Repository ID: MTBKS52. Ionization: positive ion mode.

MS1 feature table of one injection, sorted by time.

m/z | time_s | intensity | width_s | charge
153.973 | 393 | 4.1e0 | 4 | -
110.522 | 393 | 5.1e0 | 6 | -
231.064 | 393 | 2.0e0 | 5 | -
159.968 | 394 | 1.7e1 | 7 | -
102.092 | 394 | 8.1e0 | 4 | -
140.949 | 395 | 3.0e0 | 2 | -
130.014 | 396 | 1.1e1 | 3 | -
184.989 | 396 | 1.1e1 | 5 | -
101.047 | 396 | 3.0e0 | 3 | -
154.986 | 396 | 1.6e1 | 5 | -
549.306 | 396 | 1.0e1 | 3 | -
117.935 | 396 | 7.0e0 | 6 | -
110.021 | 397 | 2.0e1 | 8 | -
112.966 | 397 | 1.3e1 | 12 | -
236.944 | 397 | 9.1e0 | 5 | -
149.955 | 397 | 8.1e0 | 4 | -
102.087 | 397 | 4.5e0 | 6 | -
115.965 | 398 | 2.0e1 | 8 | -
241.888 | 399 | 1.4e1 | 6 | -
143.960 | 399 | 1.0e1 | 5 | -
800.312 | 399 | 7.1e0 | 4 | -
100.507 | 399 | 1.1e1 | 6 | -
145.936 | 400 | 1.8e1 | 6 | -
146.982 | 400 | 2.0e0 | 4 | -
102.020 | 400 | 1.2e1 | 4 | -
139.989 | 401 | 1.3e1 | 6 | -
169.979 | 401 | 2.3e1 | 5 | -
130.010 | 402 | 1.0e1 | 7 | -
159.963 | 402 | 1.7e1 | 4 | -
171.996 | 403 | 1.7e1 | 9 | -
113.018 | 403 | 5.1e0 | 3 | -
121.961 | 403 | 3.0e0 | 3 | -
154.994 | 404 | 1.5e1 | 3 | -
286.881 | 404 | 3.0e0 | 4 | -
101.045 | 404 | 2.0e0 | 4 | -
129.971 | 404 | 4.1e0 | 4 | -
109.024 | 405 | 3.0e0 | 4 | -
110.970 | 405 | 3.0e0 | 3 | -
110.019 | 405 | 2.1e1 | 8 | -
169.982 | 405 | 1.4e1 | 5 | -
101.010 | 405 | 4.1e0 | 4 | -
110.521 | 405 | 4.1e0 | 4 | -
117.959 | 406 | 1.2e1 | 6 | -
146.974 | 406 | 2.0e0 | 5 | -
100.511 | 407 | 1.8e1 | 7 | -
417.254 | 407 | 2.0e0 | 5 | -
126.971 | 407 | 6.1e0 | 7 | -
116.971 | 407 | 3.0e0 | 3 | -
102.128 | 407 | 2.0e0 | 5 | -
100.008 | 408 | 7.1e0 | 6 | -
213.885 | 408 | 3.0e0 | 4 | -
113.021 | 408 | 6.1e0 | 3 | -
112.961 | 409 | 1.5e1 | 4 | -
107.002 | 410 | 2.0e0 | 5 | -
112.018 | 412 | 3.1e1 | 27 | -
153.983 | 412 | 5.5e0 | 4 | -
101.507 | 412 | 4.1e0 | 5 | -
149.955 | 413 | 9.1e0 | 4 | -
204.967 | 414 | 4.1e0 | 5 | -
182.984 | 415 | 1.2e1 | 7 | -
109.024 | 415 | 2.0e0 | 4 | -
111.522 | 415 | 1.2e1 | 9 | -
102.013 | 415 | 8.5e0 | 7 | -
102.038 | 415 | 5.1e0 | 4 | -
158.002 | 416 | 2.2e1 | 9 | -
110.017 | 416 | 1.8e1 | 5 | -
116.966 | 416 | 3.0e0 | 3 | -
208.952 | 417 | 5.1e0 | 2 | -
217.103 | 417 | 2.0e0 | 6 | -
111.986 | 418 | 2.9e1 | 17 | -
154.992 | 418 | 1.8e1 | 7 | -
139.987 | 418 | 1.9e1 | 5 | -
159.971 | 418 | 1.3e1 | 4 | -
112.523 | 418 | 6.1e0 | 5 | -
110.021 | 419 | 2.7e1 | 22 | -
112.964 | 419 | 1.4e1 | 6 | -
258.902 | 419 | 8.1e0 | 3 | -
117.965 | 419 | 7.6e0 | 5 | -
139.015 | 419 | 5.1e0 | 4 | -
102.096 | 419 | 4.1e0 | 3 | -
100.956 | 419 | 3.0e0 | 5 | -
101.970 | 419 | 2.0e0 | 3 | -
154.997 | 419 | 2.4e1 | 6 | -
102.512 | 419 | 2.0e0 | 5 | -
112.958 | 420 | 1.3e1 | 4 | -
158.007 | 420 | 1.7e1 | 6 | -
144.982 | 420 | 5.1e0 | 3 | -
125.955 | 420 | 2.0e0 | 4 | -
130.010 | 421 | 4.1e0 | 3 | -
114.974 | 421 | 1.2e1 | 7 | -
126.961 | 421 | 8.1e0 | 2 | -
145.937 | 422 | 1.5e1 | 9 | -
140.980 | 422 | 9.1e0 | 4 | -
102.127 | 422 | 3.0e0 | 3 | -
112.521 | 423 | 7.7e0 | 4 | -
102.012 | 423 | 6.1e0 | 6 | -
153.963 | 423 | 5.1e0 | 5 | -
303.104 | 423 | 3.0e0 | 5 | -
156.970 | 424 | 1.2e1 | 5 | -
101.063 | 424 | 4.1e0 | 4 | -
304.878 | 424 | 2.0e0 | 5 | -
139.995 | 424 | 1.5e1 | 7 | -
176.977 | 425 | 4.1e0 | 5 | -
124.959 | 425 | 3.0e0 | 5 | -
115.970 | 426 | 2.8e1 | 13 | -
113.014 | 426 | 6.1e0 | 6 | -
111.984 | 426 | 2.2e1 | 11 | -
153.000 | 426 | 3.0e0 | 4 | -
266.070 | 427 | 2.5e1 | 5 | -
116.971 | 427 | 6.1e0 | 4 | -
307.092 | 428 | 2.1e1 | 5 | -
149.139 | 428 | 1.8e1 | 5 | -
163.040 | 428 | 9.8e0 | 4 | -
137.983 | 428 | 7.1e0 | 3 | -
142.963 | 429 | 1.1e1 | 4 | -
177.134 | 429 | 1.0e1 | 2 | -
111.520 | 429 | 7.4e0 | 7 | -
275.887 | 430 | 4.1e0 | 5 | -
256.901 | 430 | 4.1e0 | 6 | -
102.514 | 430 | 3.0e0 | 6 | -
351.222 | 431 | 1.8e1 | 2 | -
143.964 | 431 | 1.3e1 | 3 | -
133.099 | 431 | 5.1e0 | 4 | -
265.215 | 431 | 3.0e0 | 6 | -
111.517 | 432 | 7.1e0 | 4 | -
153.992 | 432 | 5.1e0 | 3 | -
295.234 | 432 | 3.0e0 | 6 | -
115.967 | 433 | 2.0e1 | 11 | -
156.966 | 433 | 1.2e1 | 6 | -
140.997 | 434 | 9.1e0 | 5 | -
102.514 | 434 | 3.0e0 | 6 | -
145.932 | 435 | 1.0e1 | 7 | -
114.975 | 435 | 9.1e0 | 9 | -
102.033 | 435 | 8.8e0 | 5 | -
126.953 | 435 | 6.1e0 | 6 | -
117.967 | 435 | 6.1e0 | 6 | -
138.980 | 435 | 4.3e0 | 4 | -
165.985 | 436 | 6.1e0 | 3 | -
111.986 | 436 | 2.1e1 | 8 | -
171.998 | 436 | 1.2e1 | 9 | -
159.105 | 436 | 3.0e0 | 2 | -
130.011 | 437 | 1.1e1 | 7 | -
527.155 | 438 | 3.5e1 | 4 | -
143.963 | 438 | 9.6e0 | 5 | -
153.015 | 438 | 5.1e0 | 3 | -
102.129 | 438 | 3.0e0 | 5 | -
169.984 | 438 | 1.6e1 | 6 | -
139.030 | 438 | 3.0e0 | 5 | -
182.961 | 439 | 9.1e0 | 4 | -
113.020 | 439 | 6.1e0 | 7 | -
143.052 | 439 | 3.0e0 | 3 | -
410.783 | 439 | 3.0e0 | 5 | -
154.994 | 440 | 1.9e1 | 7 | -
158.001 | 440 | 1.6e1 | 4 | -
102.129 | 440 | 3.0e0 | 5 | -
139.989 | 440 | 1.5e1 | 13 | -
126.957 | 440 | 5.1e0 | 6 | -
139.026 | 440 | 3.0e0 | 7 | -
101.509 | 440 | 3.0e0 | 3 | -
101.009 | 441 | 2.0e0 | 4 | -
159.967 | 441 | 1.7e1 | 4 | -
137.993 | 442 | 3.0e0 | 3 | -
156.977 | 442 | 1.7e1 | 6 | -
143.959 | 442 | 1.4e1 | 6 | -
112.523 | 443 | 6.1e0 | 5 | -
262.867 | 443 | 2.0e0 | 3 | -
432.114 | 443 | 6.1e0 | 4 | -
199.991 | 444 | 6.1e0 | 4 | -
114.971 | 444 | 1.2e1 | 11 | -
149.027 | 444 | 4.1e0 | 5 | -
100.014 | 445 | 8.1e0 | 3 | -
142.970 | 445 | 5.1e0 | 4 | -
191.951 | 445 | 2.0e0 | 5 | -
241.887 | 446 | 1.6e1 | 8 | -
195.921 | 446 | 5.1e0 | 5 | -
101.006 | 446 | 3.0e0 | 4 | -
130.004 | 446 | 6.6e0 | 7 | -
114.016 | 447 | 2.0e0 | 7 | -
111.520 | 448 | 1.2e1 | 5 | -
110.020 | 448 | 2.6e1 | 47 | -
169.980 | 448 | 1.8e1 | 17 | -
258.884 | 448 | 1.0e1 | 7 | -
145.932 | 449 | 1.0e1 | 6 | -
143.964 | 449 | 1.3e1 | 9 | -
111.986 | 450 | 2.8e1 | 10 | -
130.008 | 450 | 1.0e1 | 4 | -
100.956 | 450 | 4.1e0 | 3 | -
159.965 | 451 | 1.3e1 | 5 | -
153.007 | 451 | 3.4e0 | 5 | -
144.984 | 451 | 3.3e0 | 5 | -
126.961 | 451 | 6.1e0 | 4 | -
100.011 | 451 | 5.2e0 | 7 | -
171.158 | 451 | 4.1e0 | 5 | -
429.020 | 452 | 2.0e0 | 4 | -
182.988 | 453 | 1.4e1 | 3 | -
715.410 | 453 | 3.3e1 | 4 | -
185.992 | 453 | 7.1e0 | 4 | -
384.166 | 453 | 4.1e0 | 5 | -
159.120 | 454 | 1.1e1 | 6 | -
303.882 | 454 | 6.1e0 | 3 | -
131.967 | 454 | 5.1e0 | 6 | -
143.960 | 455 | 1.3e1 | 5 | -
147.121 | 455 | 1.0e1 | 5 | -
196.142 | 455 | 9.3e0 | 4 | -
147.923 | 455 | 3.0e0 | 3 | -
149.138 | 455 | 3.2e1 | 8 | -
389.177 | 455 | 7.1e0 | 5 | -
149.957 | 455 | 6.1e0 | 4 | -
236.952 | 455 | 5.4e0 | 5 | -
241.888 | 456 | 1.7e1 | 6 | -
684.484 | 456 | 2.0e0 | 5 | -
385.170 | 457 | 2.0e1 | 6 | -
113.017 | 457 | 9.1e0 | 3 | -
130.006 | 457 | 8.0e0 | 6 | -
137.980 | 457 | 7.1e0 | 7 | -
199.008 | 457 | 2.0e0 | 5 | -
717.428 | 458 | 6.1e0 | 3 | -
102.093 | 458 | 7.1e0 | 10 | -
102.012 | 458 | 6.1e0 | 3 | -
102.035 | 458 | 5.9e0 | 4 | -
151.111 | 458 | 5.1e0 | 2 | -
110.018 | 459 | 2.4e1 | 5 | -
268.085 | 459 | 1.2e1 | 5 | -
188.975 | 459 | 2.0e0 | 3 | -
277.223 | 459 | 3.2e1 | 3 | -
366.152 | 459 | 2.0e1 | 6 | -
137.968 | 459 | 5.1e0 | 4 | -
121.107 | 460 | 7.1e0 | 7 | -
264.071 | 460 | 5.1e0 | 6 | -
243.893 | 460 | 5.1e0 | 5 | -
101.072 | 460 | 4.1e0 | 5 | -
167.994 | 460 | 3.0e0 | 3 | -
197.155 | 460 | 2.9e1 | 4 | -
271.087 | 460 | 2.3e1 | 7 | -
158.010 | 460 | 1.7e1 | 6 | -
135.118 | 460 | 8.1e0 | 5 | -
159.959 | 460 | 6.1e0 | 6 | -
149.031 | 460 | 5.1e0 | 3 | -
369.010 | 460 | 4.1e0 | 4 | -
114.973 | 461 | 1.1e1 | 6 | -
162.145 | 461 | 7.0e0 | 3 | -
169.978 | 461 | 1.3e1 | 7 | -
199.992 | 461 | 5.5e0 | 3 | -
114.968 | 463 | 1.1e1 | 7 | -
185.989 | 464 | 5.5e0 | 6 | -
146.978 | 464 | 3.0e0 | 3 | -
111.520 | 464 | 1.8e1 | 4 | -
117.961 | 464 | 8.0e0 | 5 | -
482.231 | 464 | 7.8e0 | 6 | -
101.510 | 464 | 5.1e0 | 6 | -
139.021 | 464 | 4.1e0 | 6 | -
130.007 | 465 | 7.1e0 | 6 | -
116.968 | 465 | 4.1e0 | 4 | -
223.993 | 465 | 3.0e0 | 5 | -
182.991 | 465 | 1.3e1 | 3 | -
155.000 | 466 | 1.5e1 | 5 | -
127.969 | 466 | 5.1e0 | 3 | -
139.988 | 466 | 1.5e1 | 3 | -
144.983 | 466 | 6.1e0 | 4 | -
117.932 | 466 | 5.1e0 | 6 | -
112.524 | 466 | 3.6e0 | 4 | -
115.961 | 467 | 1.0e1 | 5 | -
142.985 | 467 | 1.0e1 | 5 | -
129.955 | 467 | 5.1e0 | 2 | -
161.969 | 467 | 4.1e0 | 4 | -
131.970 | 468 | 6.1e0 | 6 | -
391.276 | 468 | 4.1e0 | 6 | -
101.967 | 468 | 2.0e0 | 4 | -
111.522 | 469 | 1.3e1 | 5 | -
143.960 | 469 | 1.3e1 | 5 | -
100.510 | 470 | 1.9e1 | 27 | -
100.015 | 470 | 8.1e0 | 6 | -
126.959 | 471 | 9.2e0 | 6 | -
195.918 | 471 | 3.0e0 | 7 | -
417.272 | 471 | 2.0e0 | 4 | -
155.980 | 471 | 3.0e0 | 4 | -
111.984 | 472 | 3.1e1 | 3 | -
552.307 | 472 | 3.0e0 | 5 | -
102.094 | 473 | 7.8e0 | 6 | -
236.944 | 473 | 7.1e0 | 10 | -
487.247 | 473 | 6.1e0 | 3 | -
639.243 | 473 | 2.0e1 | 6 | -
142.965 | 473 | 9.1e0 | 6 | -
144.987 | 473 | 7.1e0 | 3 | -
113.012 | 474 | 6.1e0 | 5 | -
100.510 | 475 | 1.4e1 | 3 | -
114.970 | 475 | 1.4e1 | 13 | -
532.312 | 475 | 9.1e0 | 3 | -
131.967 | 475 | 6.1e0 | 3 | -
140.993 | 475 | 5.9e0 | 4 | -
602.350 | 476 | 5.1e0 | 4 | -
149.965 | 476 | 4.1e0 | 5 | -
204.973 | 477 | 4.1e0 | 4 | -
241.889 | 477 | 1.2e1 | 6 | -
142.971 | 477 | 6.1e0 | 5 | -
165.986 | 477 | 5.1e0 | 3 | -
110.522 | 478 | 5.1e0 | 6 | -
281.056 | 478 | 3.0e0 | 3 | -
102.513 | 478 | 3.0e0 | 3 | -
238.948 | 478 | 2.0e0 | 3 | -
111.985 | 479 | 2.4e1 | 9 | -
102.127 | 480 | 4.7e0 | 6 | -
158.003 | 480 | 1.8e1 | 5 | -
137.992 | 480 | 1.1e1 | 2 | -
130.011 | 480 | 5.2e0 | 3 | -
176.977 | 481 | 6.1e0 | 4 | -
655.250 | 481 | 3.0e0 | 2 | -
140.986 | 481 | 1.1e1 | 4 | -
125.977 | 481 | 9.1e0 | 7 | -
113.015 | 481 | 9.1e0 | 3 | -
199.986 | 481 | 5.1e0 | 2 | -
100.959 | 481 | 3.0e0 | 3 | -
117.963 | 482 | 1.0e1 | 8 | -
126.958 | 482 | 1.0e1 | 4 | -
124.958 | 482 | 4.1e0 | 6 | -
303.898 | 483 | 1.3e1 | 3 | -
112.091 | 483 | 2.0e0 | 4 | -
165.989 | 484 | 7.5e0 | 3 | -
139.960 | 484 | 6.1e0 | 4 | -
125.966 | 484 | 4.1e0 | 4 | -
199.983 | 484 | 7.1e0 | 4 | -
302.256 | 484 | 3.0e0 | 4 | -
112.962 | 485 | 1.8e1 | 19 | -
126.962 | 485 | 9.1e0 | 4 | -
102.034 | 485 | 5.1e0 | 6 | -
154.995 | 485 | 1.9e1 | 9 | -
158.001 | 485 | 1.6e1 | 6 | -
241.887 | 485 | 1.3e1 | 6 | -
112.522 | 485 | 5.1e0 | 7 | -
102.093 | 486 | 4.2e0 | 3 | -
142.972 | 486 | 1.0e1 | 5 | -
243.896 | 486 | 7.1e0 | 7 | -
111.521 | 487 | 1.5e1 | 15 | -
153.995 | 487 | 5.1e0 | 4 | -
155.977 | 488 | 4.1e0 | 4 | -
137.986 | 488 | 6.1e0 | 5 | -
151.955 | 488 | 3.0e0 | 4 | -
185.993 | 489 | 3.0e0 | 7 | -
139.992 | 489 | 1.8e1 | 5 | -
145.958 | 489 | 8.1e0 | 3 | -
199.995 | 489 | 7.1e0 | 5 | -
302.246 | 489 | 3.0e0 | 4 | -
114.974 | 490 | 8.1e0 | 5 | -
102.012 | 490 | 7.0e0 | 4 | -
102.129 | 490 | 3.0e0 | 3 | -
125.959 | 490 | 3.0e0 | 5 | -
241.890 | 491 | 1.9e1 | 8 | -
126.959 | 491 | 8.3e0 | 4 | -
102.033 | 491 | 8.1e0 | 3 | -
303.894 | 491 | 7.1e0 | 6 | -
140.945 | 491 | 3.0e0 | 4 | -
169.983 | 492 | 2.1e1 | 7 | -
117.962 | 492 | 1.0e1 | 5 | -
100.956 | 492 | 4.1e0 | 4 | -
393.300 | 492 | 2.0e0 | 4 | -
111.527 | 493 | 1.2e1 | 8 | -
117.934 | 494 | 8.1e0 | 5 | -
217.876 | 494 | 3.0e0 | 4 | -
155.000 | 494 | 1.7e1 | 3 | -
112.520 | 494 | 1.4e1 | 7 | -
425.781 | 494 | 3.0e0 | 2 | -
133.929 | 494 | 2.0e0 | 5 | -
115.967 | 495 | 2.4e1 | 20 | -
193.159 | 495 | 6.1e0 | 5 | -
100.015 | 495 | 5.1e0 | 4 | -
420.820 | 495 | 2.0e0 | 7 | -
111.985 | 495 | 2.4e1 | 13 | -
140.995 | 495 | 1.0e1 | 10 | -
204.983 | 495 | 5.1e0 | 5 | -
142.972 | 496 | 9.1e0 | 5 | -
111.518 | 497 | 1.3e1 | 4 | -
154.996 | 497 | 2.2e1 | 8 | -
139.994 | 497 | 1.9e1 | 5 | -
171.143 | 498 | 4.1e0 | 4 | -
420.820 | 498 | 2.0e0 | 7 | -
258.889 | 498 | 1.1e1 | 3 | -
129.961 | 499 | 6.1e0 | 5 | -
265.110 | 499 | 3.0e0 | 3 | -
101.507 | 500 | 4.1e0 | 3 | -
241.887 | 500 | 1.6e1 | 3 | -
113.013 | 501 | 7.1e0 | 5 | -
117.963 | 501 | 4.2e0 | 3 | -
115.964 | 501 | 1.9e1 | 5 | -
169.977 | 501 | 1.6e1 | 3 | -
144.992 | 501 | 5.1e0 | 6 | -
236.940 | 502 | 6.1e0 | 5 | -
110.023 | 502 | 2.5e1 | 5 | -
155.969 | 502 | 5.1e0 | 5 | -
223.991 | 503 | 4.1e0 | 7 | -
184.990 | 503 | 1.7e1 | 6 | -
159.969 | 503 | 1.7e1 | 3 | -
142.987 | 503 | 1.1e1 | 4 | -
100.014 | 503 | 6.1e0 | 6 | -
114.016 | 503 | 2.0e0 | 2 | -
114.971 | 504 | 1.2e1 | 12 | -
145.927 | 504 | 1.2e1 | 9 | -
110.020 | 505 | 2.9e1 | 7 | -
115.967 | 505 | 1.6e1 | 3 | -
112.957 | 505 | 1.5e1 | 7 | -
131.973 | 505 | 7.1e0 | 3 | -
